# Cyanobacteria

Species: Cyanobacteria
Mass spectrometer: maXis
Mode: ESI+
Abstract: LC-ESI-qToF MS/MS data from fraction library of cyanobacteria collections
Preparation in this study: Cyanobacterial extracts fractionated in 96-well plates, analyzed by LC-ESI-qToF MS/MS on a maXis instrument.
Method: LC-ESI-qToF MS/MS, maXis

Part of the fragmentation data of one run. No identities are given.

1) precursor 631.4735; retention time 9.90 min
158.9620 84
226.9520 100
237.1464 17
263.1614 28
319.2219 21
362.9251 81
375.2490 16
430.9137 85
498.9001 31
628.4894 38

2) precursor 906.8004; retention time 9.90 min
226.9503 100
294.9453 11
362.9295 31
430.9145 11
494.5646 10
566.8829 17
633.5046 10
634.8735 19
702.8579 10
770.8531 17

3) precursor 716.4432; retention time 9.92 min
174.9434 26
179.0051 27
202.1350 23
226.9542 100
392.0899 32
432.2231 27
448.4061 26
473.3490 24
583.8825 32
702.9042 26

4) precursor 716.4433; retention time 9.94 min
158.9637 57
226.9533 100
239.1072 27
362.9312 29
379.9203 29
447.9074 50
461.2274 50
498.9042 27
514.7989 32
515.8909 30

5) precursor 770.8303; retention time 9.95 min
158.9649 29
226.9515 100
357.2002 7
362.9259 20
430.9156 37
441.8683 6
498.9037 37
499.9170 6
566.8972 13
634.8773 16

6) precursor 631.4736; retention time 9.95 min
158.9639 59
226.9527 100
263.1620 14
294.9371 14
319.2242 13
362.9277 88
430.9182 78
498.9089 16
566.8994 17
629.5219 13

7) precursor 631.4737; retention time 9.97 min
158.9641 19
226.9505 76
263.1621 15
294.9334 14
319.2208 9
347.2478 8
362.9260 100
430.9145 78
498.9016 30
566.8887 9

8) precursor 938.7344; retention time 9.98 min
158.9660 18
226.9520 100
277.1807 23
294.9380 16
362.9266 42
430.9119 18
498.9048 21
522.5963 33
566.8823 15
634.8799 24

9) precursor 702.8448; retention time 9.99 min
158.9626 23
226.9506 87
294.9367 13
362.9252 30
430.9122 100
431.9159 14
498.8992 37
566.8869 29
633.5028 12
634.8708 8

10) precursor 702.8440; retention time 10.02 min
159.0007 23
227.0055 100
295.0162 7
363.0114 25
431.0167 63
432.0173 7
433.0239 9
499.0212 19
567.0223 23
699.6416 6

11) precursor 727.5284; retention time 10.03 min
207.1447 4
216.9749 5
227.0039 6
366.9845 4
412.4265 6
661.6981 3
685.5987 100
686.6010 52
687.6016 12
688.6144 4

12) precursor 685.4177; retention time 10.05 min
159.0413 37
211.1633 29
227.0583 100
243.0351 35
363.3858 29
477.5416 30
522.8490 32
637.2495 31
646.1252 35
683.7614 33

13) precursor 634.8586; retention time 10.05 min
159.0388 22
227.0600 100
228.0618 13
295.0824 13
363.1015 58
431.1208 65
499.1345 12
567.1522 10
631.7919 21
632.7922 11

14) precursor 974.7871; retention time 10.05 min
227.0596 100
279.3243 16
363.0977 46
431.1180 37
499.1437 18
557.7549 22
567.1568 21
703.1983 33
771.2222 21
839.2338 37

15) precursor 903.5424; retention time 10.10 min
159.0404 20
227.0611 100
363.1041 40
431.1273 25
499.1494 15
567.1683 14
635.1849 22
703.2089 17
771.2212 22
839.2556 14

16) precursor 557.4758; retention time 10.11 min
159.0403 6
227.0616 20
279.3305 100
280.3315 20
421.0916 5
431.1339 6
554.6472 7
554.8311 8
555.1386 8
555.6109 8

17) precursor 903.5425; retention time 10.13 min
159.0404 21
227.0625 100
295.0839 16
363.1013 26
431.1223 15
567.1580 15
628.5981 14
635.1854 16
703.2172 25
771.2245 14

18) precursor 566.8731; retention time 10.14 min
159.0413 31
227.0615 92
295.0825 30
363.1019 100
364.1018 13
431.1227 90
432.1281 13
464.7511 7
522.8420 5
563.7424 6

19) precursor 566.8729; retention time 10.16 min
159.0027 43
227.0043 100
228.0098 10
295.0072 15
363.0145 85
364.0124 25
365.0183 9
431.0159 61
499.0279 10
564.6426 11

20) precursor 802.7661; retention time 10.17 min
137.1557 10
159.0007 22
227.0048 100
295.1633 10
363.0121 21
431.0193 37
433.0173 12
499.0140 31
629.6396 10
737.7117 10

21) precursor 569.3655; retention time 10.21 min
158.9638 52
226.9515 100
250.2631 10
294.9387 38
362.9266 84
363.9238 13
430.9136 64
431.9150 26
566.6243 14
567.6271 13

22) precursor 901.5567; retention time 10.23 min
158.9633 30
226.9510 100
227.9528 11
430.9100 16
623.2910 14
634.8774 23
674.4403 13
702.8604 14
770.8380 12
899.5944 11

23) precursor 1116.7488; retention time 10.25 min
227.0062 24
457.3708 8
567.0248 12
569.5176 100
570.5197 30
571.5240 24
574.6841 8
587.5200 8
900.5599 8
1047.0485 8

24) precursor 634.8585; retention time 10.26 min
159.0387 35
227.0587 100
363.0987 82
431.1193 59
499.1437 23
501.1439 6
567.1602 10
569.6508 52
570.6574 20
631.8863 6

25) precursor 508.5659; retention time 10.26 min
159.0394 39
235.2306 47
441.5045 61
442.5087 43
443.5175 49
465.7419 41
501.5673 40
505.7716 91
506.7569 44
506.8039 100

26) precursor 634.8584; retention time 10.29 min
159.0016 28
227.0058 100
295.0085 14
363.0151 80
431.0188 72
432.0245 9
499.0195 22
569.5192 37
570.5220 8
632.7469 7

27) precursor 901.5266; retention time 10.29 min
227.0066 100
363.0135 30
431.0178 32
520.3710 39
533.3860 38
593.4186 71
623.4349 47
624.4481 31
703.0361 30
869.7307 34

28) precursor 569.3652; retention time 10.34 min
158.9639 51
226.9506 100
227.9542 17
228.9539 15
294.9362 36
362.9254 81
430.9162 41
510.5564 21
566.6227 13
567.6307 22

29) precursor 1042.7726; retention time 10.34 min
226.9517 100
294.9388 18
362.9290 73
430.9155 47
495.5686 34
496.5635 13
634.8749 18
770.8550 46
838.8417 32
906.8271 34

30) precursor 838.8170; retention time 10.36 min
158.9788 18
226.9746 100
294.9717 17
362.9664 15
430.9558 29
498.9532 13
566.9449 45
634.9427 28
702.9374 28
770.9271 8

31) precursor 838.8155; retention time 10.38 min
158.9788 30
226.9744 100
362.9647 23
430.9602 52
498.9507 21
566.9467 57
634.9469 26
702.9379 45
703.9403 16
770.9282 20

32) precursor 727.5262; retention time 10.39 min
226.9733 10
291.2208 17
362.9625 11
397.3435 11
412.3710 11
555.4966 14
681.6016 10
685.5073 100
686.5096 43
687.5150 22

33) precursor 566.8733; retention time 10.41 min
90.9928 8
159.0029 60
226.7716 8
227.0055 100
295.0103 15
363.0156 93
364.0164 10
431.0210 61
432.0215 8
525.5857 8

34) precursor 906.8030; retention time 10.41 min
159.0021 15
227.0065 100
295.0117 14
363.0163 28
431.0201 17
499.0215 17
537.3457 12
567.0257 17
635.0281 18
771.0378 23

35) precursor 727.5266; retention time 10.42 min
159.0013 12
252.9374 10
291.2638 13
397.4025 22
412.4340 19
685.6024 100
686.6049 65
687.6072 17
688.6276 9
703.6202 10

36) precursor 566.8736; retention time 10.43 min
159.0398 70
227.0608 88
295.0775 25
363.1018 100
364.0991 16
375.1930 9
431.1221 68
455.1588 8
466.7618 11
499.1433 12

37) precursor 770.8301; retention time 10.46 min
159.0403 31
227.0603 100
363.1027 31
431.1204 54
499.1429 60
500.1462 7
501.1464 8
567.1593 45
635.1799 18
703.1994 11

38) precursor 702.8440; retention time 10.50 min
159.0404 30
227.0609 71
321.3204 7
363.1007 38
431.1226 100
432.1238 9
499.1376 34
567.1589 29
569.6541 6
570.6639 7

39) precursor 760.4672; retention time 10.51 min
188.1240 53
219.0266 64
227.0589 91
312.0748 58
489.5859 66
522.8500 67
523.8551 100
688.7800 57
757.9788 57
758.0214 92

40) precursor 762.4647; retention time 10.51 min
217.0262 12
227.0612 42
264.3265 11
363.0983 23
367.0810 11
421.0863 14
492.7892 15
499.1435 20
760.8558 100
760.9304 14

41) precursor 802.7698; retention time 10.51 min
73.0941 11
159.0429 41
227.0589 100
363.1038 11
431.1226 27
499.1366 19
567.1608 12
635.1763 19
703.2090 10
771.2195 10

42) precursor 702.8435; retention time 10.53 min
159.0396 22
227.0596 65
295.0813 8
321.3197 6
363.1000 26
431.1220 100
432.1218 8
499.1407 33
567.1593 28
568.1674 6

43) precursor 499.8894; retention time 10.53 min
91.0334 8
159.0398 18
227.0603 100
228.0650 11
229.0747 12
295.0791 16
363.1000 32
457.6672 8
496.8169 25
497.8143 8

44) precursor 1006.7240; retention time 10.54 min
159.0370 23
227.0597 100
363.1013 31
431.1165 29
466.7521 14
635.1866 13
975.2660 17
976.2672 13
1003.6864 21
1004.7003 17

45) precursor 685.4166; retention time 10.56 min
159.0453 37
208.2024 37
227.0590 100
244.0570 36
295.0796 74
345.1385 40
424.5153 41
499.1336 41
550.1244 37
683.8959 46

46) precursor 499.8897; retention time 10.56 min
159.0389 20
227.0600 100
228.0672 5
295.0815 6
363.0969 17
365.1163 4
431.1150 7
435.1183 4
496.8136 16
497.8139 9

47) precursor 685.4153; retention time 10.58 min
122.1157 39
159.0502 39
206.2055 38
227.0609 100
297.1314 39
363.1058 44
432.1385 51
450.1301 39
480.3741 46
683.7569 73

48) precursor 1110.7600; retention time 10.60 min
159.0388 21
227.0595 100
295.0729 14
363.1019 49
431.1187 42
499.1328 16
569.6382 19
703.2090 16
839.2374 23
907.2603 18

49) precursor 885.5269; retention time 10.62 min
227.0614 100
363.0948 28
466.7627 41
467.7604 26
533.5049 52
534.5044 38
567.1624 36
592.5447 35
593.5576 94
594.5613 29

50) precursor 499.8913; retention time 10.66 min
157.0248 5
159.0018 27
223.2590 5
227.0048 100
295.0046 11
363.0118 21
431.0167 8
495.6957 6
496.6842 13
497.6930 5

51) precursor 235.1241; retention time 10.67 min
122.0816 77
135.0817 50
151.9043 61
159.0045 88
163.1096 65
166.9941 81
186.9393 88
209.9345 81
210.9483 100
212.9490 55

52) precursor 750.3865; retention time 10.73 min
227.0622 11
567.1865 4
685.7603 4
693.6902 8
695.6838 4
709.7266 100
710.7305 68
711.7260 54
712.7273 21
748.2081 7

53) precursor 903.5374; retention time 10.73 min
159.0403 18
227.0627 100
295.0833 13
363.1049 16
431.1232 13
499.1442 11
567.1786 10
635.1824 17
703.2069 18
771.2286 20

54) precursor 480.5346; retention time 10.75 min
159.0384 43
227.0533 87
277.0584 35
365.3718 38
441.5081 100
442.5113 93
447.2732 39
450.4535 52
458.5429 47
478.7722 37

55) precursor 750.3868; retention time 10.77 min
709.7236 100
710.7280 47
711.7244 48
712.7251 18
713.7323 4

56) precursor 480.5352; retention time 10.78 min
277.0877 65
297.2147 64
313.3533 60
411.3073 71
431.1224 51
441.5081 100
446.5021 60
457.0682 49
459.5188 60
478.7650 50

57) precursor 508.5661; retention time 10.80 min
172.9578 68
227.0594 100
438.9745 69
441.3636 55
441.5080 56
454.0256 69
459.4631 59
464.7356 56
505.5691 60
506.7826 95

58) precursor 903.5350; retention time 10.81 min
227.0601 100
363.1017 23
431.1219 20
499.1419 18
522.4745 22
523.4780 14
567.1663 19
608.5506 15
635.1799 25
771.2152 15

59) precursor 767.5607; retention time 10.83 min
159.0405 32
227.0611 100
295.0821 16
363.1020 44
431.1219 59
499.1408 48
567.1625 18
635.1857 18
703.2061 23
765.8713 19

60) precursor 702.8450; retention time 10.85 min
159.0399 75
227.0611 100
289.2375 37
345.3267 52
363.0982 33
401.4163 22
431.1200 94
499.1394 24
567.1665 30
568.1682 21

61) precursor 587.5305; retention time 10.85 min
227.0639 100
245.0726 69
271.1114 68
431.1266 71
449.1041 59
544.7943 90
568.8528 60
583.6821 71
584.9188 63
585.7183 68

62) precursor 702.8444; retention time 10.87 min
147.1859 18
159.0405 42
227.0597 93
289.2372 25
295.0764 14
345.3263 62
363.0989 35
431.1197 100
499.1442 20
567.1593 21

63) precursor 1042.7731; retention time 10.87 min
159.0425 23
227.0597 100
295.0765 17
363.0993 67
431.1187 73
467.7602 16
499.1422 22
771.2211 25
839.2346 27
907.2571 17

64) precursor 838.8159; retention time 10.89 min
159.0022 9
227.0058 100
295.0126 12
363.0130 18
431.0145 42
499.0209 12
567.0276 44
635.0255 23
703.0309 36
771.0367 11

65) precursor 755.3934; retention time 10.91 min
694.5202 3
695.5132 5
696.5177 5
710.5532 35
711.5517 100
712.5519 63
713.5574 19
752.5899 6

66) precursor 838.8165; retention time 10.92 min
159.0028 11
227.0056 100
295.0099 9
363.0110 19
431.0192 37
499.0200 15
567.0256 47
635.0328 25
703.0309 40
771.0352 20

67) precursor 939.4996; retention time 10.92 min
227.0053 100
363.0135 39
431.0166 31
522.7195 50
541.3124 23
556.3411 41
567.0236 25
635.0251 30
642.3955 27
771.0308 26

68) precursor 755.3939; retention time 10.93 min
695.5146 7
696.5203 3
709.5515 3
710.5543 30
711.5519 100
712.5537 50
713.5566 20

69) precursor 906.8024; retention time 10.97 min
159.0409 22
227.0612 100
363.1017 19
431.1190 14
499.1405 13
567.1584 15
577.5276 9
635.1809 31
703.1990 23
771.2217 38

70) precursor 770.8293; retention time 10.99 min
159.0393 19
227.0595 100
363.1004 46
417.2097 11
431.1213 76
432.1270 12
499.1417 67
567.1611 52
635.1815 43
703.2031 19

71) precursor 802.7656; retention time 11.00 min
159.0395 21
205.1732 12
227.0596 100
260.0840 13
363.1002 36
431.1234 27
499.1367 16
567.1565 22
771.2306 15
801.0090 15

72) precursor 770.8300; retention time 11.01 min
159.0317 18
227.0466 100
228.0463 13
363.0777 51
431.0940 93
499.1120 64
567.1267 36
568.1305 10
635.1472 40
703.1584 11

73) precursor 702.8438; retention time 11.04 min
159.0208 22
227.0330 54
295.0463 6
363.0557 24
364.0591 4
431.0700 100
432.0787 11
499.0806 15
567.0894 20
635.1139 6

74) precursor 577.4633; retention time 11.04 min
227.0348 75
241.1327 30
270.3389 32
328.9968 33
386.0448 42
492.7204 45
493.7426 49
574.6952 47
575.6188 38
575.7070 100

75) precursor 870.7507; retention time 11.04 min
159.0191 45
227.0333 100
228.0417 20
295.0456 14
363.0545 16
431.0729 17
499.0810 22
567.0885 24
635.0993 18
868.9669 15

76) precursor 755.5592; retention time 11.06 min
227.0458 18
235.2301 47
236.2359 11
397.4772 9
703.1609 9
710.6786 52
711.6783 100
712.6766 43
713.6841 11
752.7180 9

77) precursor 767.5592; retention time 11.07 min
159.0299 10
227.0462 100
363.0777 32
409.4811 6
431.0928 50
499.1085 26
567.1252 36
635.1437 9
703.1547 12
765.8083 8

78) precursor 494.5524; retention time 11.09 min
159.0013 21
227.0037 100
271.9536 10
295.0098 16
315.8566 11
363.0141 15
424.1583 10
469.4775 12
492.6611 26
494.5503 39

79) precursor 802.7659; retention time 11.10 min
159.0011 20
227.0051 100
231.0437 12
363.0110 22
431.0141 28
499.0171 33
567.0255 12
574.5914 10
635.0256 18
800.8528 13

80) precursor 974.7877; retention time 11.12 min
159.0017 23
227.0074 100
363.0144 58
364.0186 21
431.0177 80
567.0301 18
703.0369 35
771.0355 42
839.0508 19
841.0579 18

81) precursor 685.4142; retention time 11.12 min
159.0023 32
227.0091 100
228.0072 30
234.2004 35
244.0004 57
346.2094 32
363.0167 30
456.6619 33
529.4692 31
620.5875 31

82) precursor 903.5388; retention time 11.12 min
159.0040 16
227.0078 100
363.0150 20
431.0200 14
499.0213 20
567.0240 13
593.4089 12
635.0325 31
703.0452 13
771.0419 39

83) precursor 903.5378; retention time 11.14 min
159.0439 15
227.0633 100
228.0692 14
363.1074 16
431.1285 15
499.1536 12
567.1549 15
635.1901 26
703.2072 11
771.2297 19

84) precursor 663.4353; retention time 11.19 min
159.0397 22
227.0618 33
363.1034 26
383.3258 26
439.4135 87
495.5057 100
496.5069 56
510.8118 25
607.6827 63
608.6960 31

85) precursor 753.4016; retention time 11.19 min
227.0616 14
685.7678 100
686.7733 65
687.7754 19
693.6852 12
709.7231 46
710.7297 38
711.7223 38
712.7293 14
751.8898 7

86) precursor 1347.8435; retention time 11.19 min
685.7681 100
686.7706 48
687.7755 23

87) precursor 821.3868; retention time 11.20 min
70.9540 7
161.1868 10
227.0623 22
431.1290 9
489.0626 7
652.1813 7
685.7677 100
686.7700 51
687.7808 16
753.7817 7

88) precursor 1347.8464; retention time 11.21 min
685.7008 100
686.7039 41
687.7061 15

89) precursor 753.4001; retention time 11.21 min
405.0619 5
685.6988 100
686.7028 44
687.7092 18
693.6154 5
709.6526 47
710.6577 19
711.6558 25
712.6587 18
751.8492 7

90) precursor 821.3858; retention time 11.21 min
161.1698 17
163.1873 11
202.1783 6
227.0380 13
363.0746 7
489.0102 6
685.7000 100
686.7047 58
687.7078 17
817.4087 6

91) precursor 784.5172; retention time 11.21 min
107.1139 19
122.1437 100
123.1387 55
124.1336 24
227.0375 41
551.5334 17
663.7124 12
685.6982 78
686.6997 37
687.7088 16

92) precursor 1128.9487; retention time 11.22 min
159.0265 7
227.0377 16
363.0625 7
431.0779 7
466.7145 100
467.7196 32
468.7256 7
567.1096 8
685.7064 7
992.1636 8

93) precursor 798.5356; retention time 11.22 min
133.1257 20
136.1641 100
137.1585 24
138.1549 11
159.0227 16
227.0376 45
295.0519 14
431.0823 13
661.0483 11
685.7068 43

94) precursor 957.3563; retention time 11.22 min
159.0274 33
177.1579 11
227.0375 100
290.2671 11
295.0543 26
363.0683 12
390.0625 13
576.7849 11
685.6970 21
686.7079 17

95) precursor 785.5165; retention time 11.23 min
122.1131 100
123.1093 22
124.1028 19
226.9808 29
446.9500 11
651.9660 10
663.5484 10
685.5311 58
686.5317 22
687.5294 27

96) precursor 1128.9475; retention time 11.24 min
226.9831 100
310.9633 34
354.9377 29
362.9796 64
383.0434 30
430.9727 39
498.9649 33
685.5305 28
906.9622 31
1096.0092 29

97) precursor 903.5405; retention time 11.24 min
158.9882 12
226.9834 100
294.9807 16
362.9783 21
430.9738 17
531.3074 12
634.9653 17
702.9607 21
770.9556 24
901.6786 23

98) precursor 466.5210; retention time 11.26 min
59.9153 36
158.9880 91
226.9877 100
227.1618 40
256.3016 37
259.9666 40
322.2444 38
366.4464 47
420.9898 37
439.2644 38

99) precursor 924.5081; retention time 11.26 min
226.9889 100
262.2196 37
263.1657 65
263.2078 37
264.1814 28
362.9865 37
387.9972 27
566.9819 28
572.3484 30
789.0063 28

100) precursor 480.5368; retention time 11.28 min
207.0695 34
226.9898 46
256.3093 45
274.0483 44
284.9060 38
289.9579 49
414.3387 35
441.3680 100
441.4073 41
478.5729 44

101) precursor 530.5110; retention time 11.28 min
158.9916 60
221.9560 30
226.9924 100
294.9938 44
329.3000 27
430.9898 49
461.0166 27
509.3944 30
528.5386 31
528.6447 34

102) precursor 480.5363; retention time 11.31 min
214.2553 45
226.9909 66
228.2673 51
256.3017 56
301.2625 48
316.0536 49
334.9304 68
439.1686 49
441.3770 100
477.5684 55

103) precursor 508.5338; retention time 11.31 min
226.9894 64
256.3063 100
266.3178 46
285.3441 47
371.2225 74
449.1822 47
472.8490 47
505.6095 56
505.7303 55
506.6136 59

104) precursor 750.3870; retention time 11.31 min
362.9864 10
685.5448 49
686.5574 15
693.4584 11
696.4758 12
709.4954 100
710.4975 56
711.4926 79
712.5002 23
747.9722 18

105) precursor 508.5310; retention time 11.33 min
154.1575 19
226.9850 36
243.9921 24
256.3033 100
284.3410 23
286.3487 24
313.3827 20
374.2016 22
392.9955 20
506.5996 33

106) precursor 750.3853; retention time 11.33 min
226.9862 17
685.5487 10
686.5418 15
709.4952 100
710.4960 27
711.4923 52
712.4971 33
713.5112 7
746.9545 8
747.7437 9

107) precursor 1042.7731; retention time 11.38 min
226.9515 100
294.9408 36
362.9308 66
430.9176 51
530.5313 15
702.8690 20
770.8518 52
838.8400 18
906.8339 35
974.8306 28

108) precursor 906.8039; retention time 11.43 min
159.0406 25
227.0610 100
363.0988 34
431.1189 16
567.1638 16
581.5606 14
635.1841 26
703.1980 14
903.9901 30
905.0004 32

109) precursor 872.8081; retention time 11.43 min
159.0404 19
227.0603 100
363.0997 18
431.1168 51
437.3976 16
499.1415 30
567.1663 11
703.2065 34
805.2377 18
870.0231 14

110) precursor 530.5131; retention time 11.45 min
159.0419 20
227.0627 100
228.0699 10
257.0898 8
295.0846 11
363.1071 31
431.1214 42
499.1435 7
509.9623 7
528.8009 11

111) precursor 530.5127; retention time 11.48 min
159.0403 35
227.0623 100
234.2533 17
251.2833 17
363.0991 20
442.0839 17
461.2963 18
499.1428 13
528.6841 16
528.8008 22

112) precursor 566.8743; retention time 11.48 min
159.0406 77
227.0623 79
228.0648 17
295.0818 26
363.1029 100
364.1063 16
431.1211 56
530.7856 13
533.1290 9
564.8772 12

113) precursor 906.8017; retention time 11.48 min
159.0404 15
227.0618 100
363.1056 55
431.1174 31
567.1650 15
581.5544 33
635.1823 18
771.2258 21
904.0029 18
905.0001 17

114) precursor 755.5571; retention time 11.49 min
159.0409 16
217.0193 16
227.0621 24
319.3764 26
685.7673 19
686.7626 13
710.7297 36
711.7252 100
712.7249 58
713.7325 17

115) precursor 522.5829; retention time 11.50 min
159.0482 42
184.9839 42
227.0620 59
321.0113 43
519.7795 47
520.8395 100

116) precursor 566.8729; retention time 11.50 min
159.0397 77
227.0616 89
279.3293 9
295.0813 38
315.0403 9
363.1009 100
431.1232 35
432.1260 11
481.1179 9
530.7797 18

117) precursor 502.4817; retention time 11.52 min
159.0410 20
163.0184 23
227.0583 100
228.0600 22
229.0630 16
363.0992 17
457.0693 11
482.4210 12
499.6082 12
500.6109 12

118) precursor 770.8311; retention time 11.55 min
159.0391 36
227.0588 100
363.0996 28
431.1172 70
433.1303 10
499.1405 68
500.1505 13
567.1639 29
635.1788 17
703.2117 13
